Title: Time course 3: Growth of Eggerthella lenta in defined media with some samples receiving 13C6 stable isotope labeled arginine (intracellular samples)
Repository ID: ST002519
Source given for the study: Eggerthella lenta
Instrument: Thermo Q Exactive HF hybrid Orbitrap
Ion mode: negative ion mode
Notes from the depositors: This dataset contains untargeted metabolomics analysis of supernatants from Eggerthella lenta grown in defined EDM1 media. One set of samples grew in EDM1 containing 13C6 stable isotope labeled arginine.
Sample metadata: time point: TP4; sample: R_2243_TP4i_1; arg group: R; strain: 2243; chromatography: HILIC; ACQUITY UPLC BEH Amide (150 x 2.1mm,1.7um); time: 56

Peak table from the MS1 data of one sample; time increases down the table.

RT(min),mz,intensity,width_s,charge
6.88,759.6705,3.1e4,6,1
6.88,144.0454,1.9e4,17,-
6.88,145.0507,1.8e4,8,-
6.88,804.6484,1.7e4,6,-
6.88,207.0511,1.2e4,17,-
6.89,716.6905,7.8e4,9,-
6.91,636.7258,1.3e4,9,-
6.94,538.7382,1.8e4,8,-
6.95,406.1047,1.7e5,3,-
6.95,89.0245,1.4e5,4,-
6.95,360.0992,9.0e4,3,-
6.95,186.0228,8.9e4,4,-
6.95,213.0100,8.4e4,4,-
6.95,214.0488,7.1e4,5,-
6.95,91.0200,5.8e4,16,-
6.95,275.0100,4.3e4,4,-
6.95,165.0225,3.9e4,7,-
6.95,321.0154,3.2e4,3,-
6.95,231.0124,2.1e4,4,-
6.95,299.1380,2.0e4,3,-
6.95,203.1038,1.9e4,15,-
6.95,293.1760,1.7e4,5,-
6.95,228.0182,1.3e4,4,-
6.95,622.6992,1.3e4,8,-
6.96,132.0124,9.6e4,14,-
6.97,370.8151,3.7e4,8,-
6.97,115.9154,3.2e4,10,-
6.97,454.7762,2.3e4,10,-
6.97,372.8126,2.1e4,8,-
6.97,128.0617,1.7e4,26,-
6.97,456.7744,1.4e4,7,-
6.97,490.7303,1.4e4,9,-
6.97,128.0717,1.4e4,19,-
6.97,313.8729,1.3e4,9,-
6.99,99.9258,1.8e5,6,-
6.99,286.8537,3.9e4,9,-
6.99,288.8510,2.1e4,8,-
6.99,406.7688,1.3e4,10,-
7.01,215.9739,3.5e4,8,-
7.01,91.0188,3.1e4,4,-
7.01,128.9322,2.6e4,7,-
7.01,116.9240,1.2e4,5,-
7.03,200.8899,6.9e4,15,-
7.03,358.8515,4.8e4,9,-
7.03,442.8129,2.6e4,9,-
7.03,368.8127,2.1e4,10,-
7.03,444.8127,2.1e4,6,-
7.03,276.8902,2.0e4,7,-
7.05,130.0510,1.7e5,10,-
7.05,132.8679,7.1e4,6,-
7.05,145.9497,5.9e4,9,-
7.05,360.8514,2.2e4,8,-
7.06,115.9448,7.8e4,3,-
7.06,91.0074,1.8e4,4,-
7.07,328.8103,1.4e5,6,-
7.07,280.9085,2.5e4,12,-
7.07,364.8699,1.6e4,13,-
7.07,170.8709,1.6e4,17,-
7.07,164.8975,1.3e4,3,-
7.08,144.9541,7.0e4,6,-
7.08,190.8612,2.1e4,13,-
7.08,326.8159,1.4e4,4,-
7.10,115.9427,1.4e5,6,1
7.10,162.9399,2.9e4,8,-
7.11,115.9156,7.9e4,5,-
7.11,180.0666,3.3e4,3,-
7.11,83.9307,3.0e4,5,-
7.11,178.0511,1.8e4,47,-
7.12,217.8801,2.8e4,12,-
7.12,122.9756,2.7e4,8,-
7.12,406.1048,2.6e4,3,-
7.12,188.9420,2.4e4,4,-
7.12,184.8897,2.0e4,6,-
7.12,219.9501,2.0e4,5,-
7.12,308.9981,1.9e4,4,-
7.12,128.0098,1.8e4,25,-
7.12,145.9307,1.8e4,4,-
7.12,218.9635,1.6e4,10,-
7.12,359.9794,1.5e4,3,-
7.12,265.9557,1.4e4,5,-
7.12,175.9302,1.4e4,20,-
7.12,173.9218,1.4e4,28,-
7.13,213.0100,1.9e5,3,-
7.13,130.0509,1.7e5,8,-
7.13,276.0178,1.6e5,4,1
7.13,129.9363,1.6e5,18,-
7.13,186.0227,1.4e5,3,-
7.13,232.9317,1.3e5,5,1
7.13,118.0510,1.2e5,24,-
7.13,68.9958,8.0e4,18,-
7.13,229.9373,6.2e4,5,-
7.13,236.9530,5.1e4,7,-
7.13,94.9807,4.9e4,8,-
7.13,171.9470,4.8e4,5,-
7.13,214.9351,4.8e4,3,-
7.13,275.0100,4.6e4,4,-
7.13,363.1075,4.2e4,3,-
7.13,87.0088,3.4e4,32,-
7.13,317.0209,3.1e4,3,-
7.13,190.8885,3.0e4,4,-
7.13,447.0691,2.8e4,3,-
7.13,248.9868,2.4e4,3,-
7.13,321.0154,2.4e4,5,-
7.13,186.9340,2.2e4,3,-
7.13,196.9470,2.1e4,12,-
7.13,315.9383,2.1e4,6,-
7.13,145.8911,1.9e4,31,-
7.13,84.0091,1.8e4,5,-
7.13,280.0136,1.8e4,6,-
7.13,241.0050,1.6e4,3,-
7.13,360.0997,1.5e4,3,-
7.13,265.9890,1.5e4,3,-
7.14,96.9697,1.1e5,34,-
7.14,132.9235,9.4e4,32,-
7.14,274.8907,3.7e4,36,-
7.14,83.9308,3.4e4,13,-
7.14,180.9311,2.5e4,14,-
7.14,168.9811,2.2e4,27,-
7.14,255.9272,1.9e4,9,-
7.15,100.9525,1.8e5,5,-
7.15,91.0199,4.8e4,11,-
7.15,233.9303,4.0e4,7,-
7.15,183.9343,3.9e4,11,-
7.15,84.9387,2.1e4,29,-
7.15,115.5701,1.9e4,16,-
7.15,130.9365,1.8e4,23,-
7.15,101.2198,1.3e4,6,-
7.15,159.0662,1.2e4,5,-
7.17,202.9291,5.1e4,22,-
7.17,225.8975,2.1e4,17,-
7.17,144.9120,2.1e4,13,-
7.17,140.9861,1.8e4,23,-
7.18,171.9318,4.5e4,23,-
7.19,100.9275,6.1e4,4,-
7.19,164.8976,2.4e4,11,-
7.19,182.8966,1.8e4,15,-
7.20,328.8104,1.2e5,11,1
7.20,276.8901,1.8e4,8,-
7.20,300.8155,1.6e4,16,-
7.20,215.8688,1.2e4,18,-
7.21,132.9002,8.0e4,29,-
7.21,137.8918,6.4e4,28,-
7.21,165.8944,6.1e4,12,-
7.21,272.8205,3.9e4,18,1
7.21,116.9349,2.0e4,6,-
7.21,231.9254,1.4e4,3,-
7.21,307.8564,1.3e4,10,-
7.21,158.9390,1.3e4,18,-
7.22,344.8777,1.3e4,7,-
7.24,75.0087,4.1e4,3,-
7.24,192.9002,2.4e4,12,-
7.24,242.8544,1.4e4,6,-
7.25,163.8974,1.9e5,11,-
7.25,100.9523,1.5e5,4,-
7.25,132.8679,9.1e4,9,-
7.25,144.9299,6.5e4,18,-
7.25,194.9243,4.1e4,11,-
7.25,198.8646,3.8e4,7,-
7.25,112.9993,3.8e4,57,-
7.25,267.8481,3.2e4,11,-
7.25,90.9336,2.8e4,34,-
7.25,148.9187,2.5e4,20,-
7.25,133.9237,1.6e4,34,-
7.25,144.9352,1.4e4,5,-
7.25,209.9191,1.3e4,7,-
7.25,261.8927,1.3e4,14,-
7.26,135.8948,1.7e5,29,-
7.26,155.8657,6.9e4,10,-
7.26,234.8199,5.7e4,9,-
7.26,325.8625,3.6e4,25,-
7.26,188.9332,2.6e4,22,-
7.26,134.9230,2.5e4,18,-
7.26,136.9099,2.2e4,29,-
7.26,147.9273,2.2e4,18,-
7.26,138.8901,2.0e4,25,-
7.26,317.8306,2.0e4,10,-
7.26,326.8159,1.7e4,9,-
7.26,145.9557,1.6e4,36,-
7.26,419.8529,1.3e4,9,-
7.27,144.9273,1.4e5,5,-
7.27,244.8488,1.0e5,23,-
7.27,116.9315,4.1e4,8,-
7.27,91.0058,3.4e4,7,-
7.27,116.2730,1.9e4,12,-
7.27,144.4334,1.6e4,10,-
7.27,170.8334,1.6e4,12,-
7.27,100.6487,1.3e4,14,-
7.27,331.9328,1.2e4,8,-
7.28,136.8629,2.7e4,11,-
7.28,221.8426,2.4e4,20,-
7.28,202.8577,1.6e4,6,-
7.28,194.8555,1.5e4,7,-
7.30,134.8652,8.3e4,6,-
7.30,257.8193,7.4e4,10,-
7.30,169.8339,7.2e4,7,-
7.30,119.9075,7.1e4,13,-
7.30,199.8511,6.1e4,23,-
7.30,294.8312,5.9e4,23,-
7.30,201.8592,5.9e4,12,-
7.30,167.8367,5.0e4,6,-
7.30,171.8316,3.6e4,6,-
7.30,259.8165,3.3e4,9,-
7.30,315.8337,2.5e4,11,-
7.30,243.8995,2.0e4,4,-
7.30,338.8594,2.0e4,11,-
7.30,236.8173,2.0e4,7,-
7.30,218.8536,1.9e4,11,-
7.30,363.9439,1.7e4,8,-
7.30,78.9591,1.6e4,17,-
7.30,284.8415,1.3e4,4,-
7.31,146.9386,1.7e5,35,-
7.31,312.8364,1.6e5,7,-
7.31,161.9137,1.2e5,9,-
7.31,192.9288,1.1e5,13,-
7.31,153.8686,1.1e5,10,-
7.31,255.8223,6.4e4,10,-
7.31,265.8511,5.7e4,11,-
7.31,219.8455,4.1e4,11,-
7.31,245.8490,2.6e4,11,-
7.31,289.8857,2.6e4,6,-
7.31,207.9313,2.3e4,18,-
7.31,121.9047,2.0e4,25,-
7.31,386.8415,1.7e4,9,-
7.31,185.9113,1.7e4,3,-
7.31,206.9059,1.7e4,25,-
7.31,236.9297,1.6e4,5,-
7.31,174.8640,1.5e4,7,-
7.31,235.8202,1.4e4,6,-
7.31,102.9338,1.3e4,10,-
7.31,290.8540,1.2e4,8,-
7.32,216.8538,1.3e5,24,-
7.32,180.8997,4.6e4,20,-
7.32,75.0088,4.6e4,45,-
7.32,97.9314,2.9e4,31,-
7.32,335.9123,2.3e4,11,-
7.32,334.8921,2.2e4,20,-
7.32,174.8872,1.9e4,26,-
7.32,211.8855,1.6e4,23,-
7.32,162.9137,1.5e4,5,-
7.32,101.2197,1.4e4,8,-
7.32,196.9101,1.3e4,19,-
7.33,155.0099,1.3e5,4,-
7.33,215.8769,1.0e5,27,-
7.33,217.8541,3.2e4,23,-
7.33,195.9137,1.9e4,8,-
7.33,214.8595,1.4e4,20,-
7.34,130.0509,1.5e5,16,-
7.34,229.9374,5.5e4,6,-
7.34,105.9894,3.1e4,42,-
7.34,159.9392,2.0e4,29,-
7.36,187.9419,2.0e5,4,-
7.36,273.8912,1.7e5,21,-
7.36,293.9743,1.4e5,4,-
7.36,232.9313,1.1e5,4,1
7.36,230.9665,9.8e4,3,-
7.36,148.0438,9.7e4,4,-
7.36,160.9355,7.4e4,27,-
7.36,157.9314,7.4e4,6,-
7.36,90.9886,4.2e4,14,-
7.36,295.9746,4.1e4,3,-
7.36,292.9665,4.0e4,4,-
7.36,196.9030,3.8e4,22,-
7.36,338.9719,2.4e4,3,-
7.36,188.9419,2.1e4,5,-
7.36,283.9456,2.0e4,3,-
7.36,297.9699,1.9e4,5,-
7.36,101.9156,1.8e4,13,-
7.36,361.9619,1.6e4,3,-
7.36,248.9221,1.5e4,4,-
7.36,201.9577,1.5e4,42,-
7.36,186.9341,1.4e4,4,-
7.37,160.0615,1.0e5,4,-
7.37,119.9243,2.6e4,21,-
7.37,101.9242,1.9e4,25,-
7.37,176.8953,1.4e4,20,-
7.37,113.9040,1.2e4,38,-
7.38,128.9286,3.4e4,30,-
7.38,237.8713,1.7e4,21,-
7.39,100.9375,7.0e4,12,-
7.39,102.9568,4.1e4,16,-
7.39,207.9188,2.6e4,26,-
7.39,189.9317,2.1e4,32,-
7.39,277.8287,1.7e4,22,-
7.39,317.8304,1.4e4,4,-
7.39,293.1762,1.4e4,15,-
7.39,197.9095,1.3e4,20,-
7.40,102.0197,2.0e5,14,-
7.40,177.9032,1.5e5,29,-
7.40,223.9087,1.5e5,30,-
7.40,115.9256,9.8e4,21,-
7.40,144.9300,6.7e4,16,-
7.40,143.9156,6.1e4,26,-
7.40,73.0295,5.7e4,76,-
7.40,118.9327,3.3e4,20,-
7.40,196.8948,2.9e4,27,-
7.40,171.9106,2.7e4,22,-
7.40,95.9762,2.1e4,41,-
7.40,259.8166,1.8e4,9,-
7.40,295.8314,1.7e4,10,-
7.40,144.9432,1.6e4,30,-
7.40,268.8777,1.3e4,14,-
7.40,98.9211,1.2e4,10,-
7.41,100.9531,1.5e5,3,-
7.41,144.9569,1.0e5,4,-
7.41,91.0204,3.5e4,5,-
7.41,267.8482,3.3e4,7,-
7.41,159.0856,3.2e4,70,-
7.41,277.8769,2.1e4,22,-
7.41,101.2199,1.8e4,9,-
7.41,144.0454,1.6e4,21,-
7.41,100.6488,1.4e4,7,-
7.41,141.0016,1.4e4,13,-
7.42,135.9025,1.6e4,26,-
7.42,327.8596,1.5e4,19,-
7.42,236.8173,1.4e4,7,-
7.42,202.8578,1.4e4,8,-
7.44,100.9300,6.4e4,16,-
7.44,311.8338,2.9e4,11,-
7.44,171.8315,2.0e4,9,-
7.44,284.8416,1.9e4,12,-
7.44,299.9193,1.7e4,11,-
7.44,182.8965,1.4e4,11,-
7.44,92.9291,1.3e4,9,-
7.44,136.8986,1.2e4,11,-
7.45,335.8913,1.5e5,13,-
7.45,285.9087,1.2e5,25,-
7.45,99.0089,4.1e4,39,-
7.45,169.8339,3.9e4,10,-
7.45,214.8799,3.8e4,29,-
7.45,313.8367,3.7e4,13,-
7.45,131.0350,3.4e4,27,-
7.45,229.8743,3.3e4,25,-
7.45,167.8367,3.3e4,11,-
7.45,174.9561,3.1e4,23,-
7.45,256.8466,3.1e4,21,-
7.45,240.8710,2.9e4,16,-
7.45,104.9538,2.2e4,23,-
7.45,340.7965,2.1e4,19,-
7.45,144.9118,1.6e4,9,-
7.46,115.9434,1.7e5,13,-
7.46,100.9517,1.4e5,7,1
7.46,201.9062,4.4e4,19,-
7.46,234.8201,3.3e4,10,-
7.46,100.9401,2.6e4,16,-
7.46,134.9244,1.8e4,11,-
7.46,191.9324,1.3e4,7,-
7.46,117.9324,1.3e4,6,-
7.47,372.8085,2.1e4,13,-
7.47,170.8334,1.6e4,12,-
7.47,216.8768,1.5e4,16,-
7.47,174.8640,1.3e4,8,-
7.47,257.9137,1.2e4,19,-
7.48,115.9287,2.7e4,13,-
7.48,262.9122,1.9e4,13,-
7.48,116.2729,1.7e4,10,-
7.49,312.8364,1.6e5,11,-
7.49,195.9059,1.3e5,30,-
7.49,118.9268,1.1e5,31,-
7.49,116.9048,7.0e4,20,-
7.49,118.9325,3.2e4,4,-
7.49,178.9033,2.8e4,29,-
7.49,261.8512,1.5e4,24,-
7.51,239.9032,9.1e4,15,-
7.51,115.9163,8.3e4,12,-
7.51,100.9305,6.1e4,8,-
7.51,212.9109,3.7e4,27,-
7.51,353.8964,2.9e4,12,-
7.51,116.9235,2.7e4,7,-
7.51,275.8881,1.6e4,29,-
7.51,236.9295,1.4e4,12,-
7.52,144.9568,8.2e4,6,-
7.52,132.8679,7.0e4,12,-
7.52,116.9064,6.5e4,7,-
7.52,275.8800,5.4e4,25,-
7.52,164.9571,4.7e4,13,-
7.52,192.9114,4.1e4,30,-
7.52,260.9163,3.3e4,13,-
7.52,403.8789,3.2e4,11,-
7.52,224.9087,3.2e4,29,-
7.52,116.9333,3.0e4,15,-
7.52,133.0507,3.0e4,46,-
7.52,328.9041,2.4e4,14,-
7.52,61.9797,2.0e4,5,-
7.52,336.8916,2.0e4,16,-
7.52,379.8212,1.5e4,11,-
7.52,264.8823,1.4e4,10,-
7.52,337.7970,1.3e4,12,-
7.53,118.0226,7.0e4,36,-
7.53,229.9011,5.5e4,13,-
7.53,238.8703,2.1e4,17,-
7.53,185.9113,1.5e4,12,-
7.53,85.9997,1.4e4,12,-
7.53,144.9128,1.3e4,5,-
7.53,386.8417,1.3e4,13,-
7.54,100.9526,1.2e5,14,-
7.54,184.9160,7.3e4,22,-
7.54,258.9160,6.9e4,15,-
7.54,116.9512,6.3e4,10,1
7.54,117.0424,2.8e4,34,-
7.54,193.0700,2.0e4,45,-
